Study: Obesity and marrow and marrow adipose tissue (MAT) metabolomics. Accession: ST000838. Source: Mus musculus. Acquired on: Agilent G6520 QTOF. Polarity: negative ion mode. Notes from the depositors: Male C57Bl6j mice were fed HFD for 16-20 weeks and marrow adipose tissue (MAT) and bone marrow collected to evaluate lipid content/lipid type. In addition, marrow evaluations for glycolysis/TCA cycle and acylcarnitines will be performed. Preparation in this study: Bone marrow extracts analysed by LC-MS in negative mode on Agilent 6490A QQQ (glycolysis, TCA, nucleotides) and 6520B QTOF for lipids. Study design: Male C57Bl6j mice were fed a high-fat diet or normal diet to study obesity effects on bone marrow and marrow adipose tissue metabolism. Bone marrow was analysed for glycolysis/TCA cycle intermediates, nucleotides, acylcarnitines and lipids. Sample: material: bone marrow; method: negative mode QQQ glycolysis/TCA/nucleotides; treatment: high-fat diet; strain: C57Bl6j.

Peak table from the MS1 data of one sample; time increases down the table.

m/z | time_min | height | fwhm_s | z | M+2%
1034.583 | 8.85 | 1.3e3 | 21 | - | -
590.921 | 8.85 | 1.3e3 | 10 | - | -
282.254 | 8.85 | 1.2e3 | 43 | - | -
1049.611 | 8.85 | 1.2e3 | 15 | - | -
836.676 | 8.87 | 2.5e3 | 80 | - | -
826.696 | 8.87 | 1.5e3 | 9 | - | -
566.790 | 8.87 | 1.4e3 | 9 | - | -
896.642 | 8.87 | 1.4e3 | 59 | - | -
1042.616 | 8.87 | 1.2e3 | 16 | 1 | -
759.692 | 8.87 | 1.1e3 | 6 | - | -
835.678 | 8.87 | 1.1e3 | 9 | - | -
1182.548 | 8.87 | 1.1e3 | 43 | - | -
474.942 | 8.88 | 4.8e3 | 96 | - | -
768.726 | 8.88 | 2.1e3 | 53 | - | -
934.648 | 8.88 | 1.6e3 | 11 | - | -
976.626 | 8.88 | 1.3e3 | 20 | - | -
790.694 | 8.88 | 1.2e3 | 20 | - | -
740.678 | 8.88 | 1.2e3 | 7 | - | -
802.717 | 8.88 | 1.2e3 | 10 | - | -
919.644 | 8.88 | 1.1e3 | 18 | - | -
142.021 | 8.90 | 4.5e3 | 131 | - | -
346.931 | 8.90 | 1.8e3 | 69 | - | -
722.707 | 8.90 | 1.6e3 | 30 | - | -
662.814 | 8.90 | 1.5e3 | 17 | - | -
247.986 | 8.90 | 1.5e3 | 96 | - | -
1076.588 | 8.90 | 1.4e3 | 31 | - | -
924.655 | 8.90 | 1.3e3 | 37 | - | -
604.788 | 8.92 | 2.9e3 | 92 | - | -
164.979 | 8.92 | 2.8e3 | 190 | - | -
730.713 | 8.92 | 2.5e3 | 142 | - | -
914.651 | 8.92 | 1.4e3 | 18 | - | -
1072.604 | 8.92 | 1.4e3 | 21 | - | -
1156.539 | 8.92 | 1.4e3 | 7 | - | -
882.690 | 8.93 | 2.1e3 | 16 | - | -
556.858 | 8.93 | 1.8e3 | 76 | - | -
1002.605 | 8.93 | 1.5e3 | 89 | - | -
870.645 | 8.93 | 1.5e3 | 48 | 1 | -
508.854 | 8.93 | 1.4e3 | 22 | - | -
830.677 | 8.93 | 1.4e3 | 18 | - | -
622.753 | 8.95 | 2.5e3 | 12 | - | -
614.984 | 8.95 | 2.1e3 | 31 | - | -
1058.567 | 8.95 | 1.6e3 | 73 | 1 | -
966.636 | 8.95 | 1.5e3 | 18 | - | -
1047.617 | 8.95 | 1.3e3 | 15 | - | -
720.724 | 8.97 | 2.2e3 | 25 | - | -
728.875 | 8.97 | 1.2e3 | 25 | - | -
1126.573 | 8.97 | 1.2e3 | 16 | - | -
1001.597 | 8.97 | 1.2e3 | 50 | - | -
1014.618 | 8.97 | 1.2e3 | 29 | - | -
656.909 | 8.97 | 1.1e3 | 13 | - | -
556.785 | 8.98 | 2.2e3 | 69 | - | -
622.824 | 8.98 | 2.0e3 | 11 | - | -
860.698 | 8.98 | 1.4e3 | 4 | - | -
890.652 | 8.98 | 1.3e3 | 45 | - | -
738.702 | 8.98 | 1.2e3 | 7 | - | -
224.935 | 9.00 | 2.5e3 | 120 | - | -
1130.572 | 9.00 | 1.4e3 | 6 | - | -
1019.615 | 9.00 | 1.3e3 | 71 | - | -
999.609 | 9.00 | 1.2e3 | 21 | - | -
832.678 | 9.00 | 1.2e3 | 19 | - | -
772.714 | 9.00 | 1.1e3 | 8 | - | -
494.822 | 9.02 | 1.6e3 | 87 | - | -
470.942 | 9.02 | 1.5e3 | 41 | - | -
994.617 | 9.02 | 1.3e3 | 27 | - | -
943.626 | 9.02 | 1.3e3 | 10 | - | -
904.610 | 9.02 | 1.2e3 | 10 | - | -
908.677 | 9.02 | 1.2e3 | 16 | - | -
344.850 | 9.03 | 2.4e3 | 16 | - | -
362.980 | 9.03 | 2.3e3 | 90 | - | -
740.689 | 9.03 | 1.5e3 | 9 | - | -
892.667 | 9.03 | 1.5e3 | 12 | - | -
1078.573 | 9.03 | 1.3e3 | 49 | - | -
510.854 | 9.03 | 1.2e3 | 11 | - | -
296.928 | 9.03 | 1.2e3 | 15 | - | -
790.680 | 9.03 | 1.1e3 | 5 | - | -
928.633 | 9.03 | 1.1e3 | 6 | - | -
1024.608 | 9.05 | 1.5e3 | 76 | - | -
948.618 | 9.05 | 1.2e3 | 23 | - | -
600.781 | 9.05 | 1.2e3 | 14 | - | -
814.671 | 9.05 | 1.2e3 | 20 | - | -
916.675 | 9.05 | 1.1e3 | 5 | - | -
860.684 | 9.07 | 1.9e3 | 11 | - | -
550.947 | 9.07 | 1.9e3 | 41 | - | -
550.863 | 9.07 | 1.7e3 | 42 | - | -
934.637 | 9.07 | 1.5e3 | 17 | - | -
195.058 | 9.07 | 1.4e3 | 7 | - | -
1050.603 | 9.07 | 1.4e3 | 10 | - | -
1104.588 | 9.07 | 1.4e3 | 8 | - | -
1060.575 | 9.07 | 1.3e3 | 40 | - | -
1010.583 | 9.07 | 1.3e3 | 32 | - | -
924.642 | 9.07 | 1.2e3 | 16 | - | -
614.902 | 9.07 | 1.1e3 | 13 | - | -
938.648 | 9.07 | 1.1e3 | 35 | - | -
1110.566 | 9.07 | 1.1e3 | 17 | - | -
900.639 | 9.07 | 1.1e3 | 11 | - | -
680.713 | 9.08 | 1.7e3 | 55 | - | -
508.778 | 9.08 | 1.3e3 | 45 | - | -
1162.550 | 9.08 | 1.3e3 | 19 | - | -
729.713 | 9.08 | 1.3e3 | 38 | - | -
830.664 | 9.08 | 1.2e3 | 12 | - | -
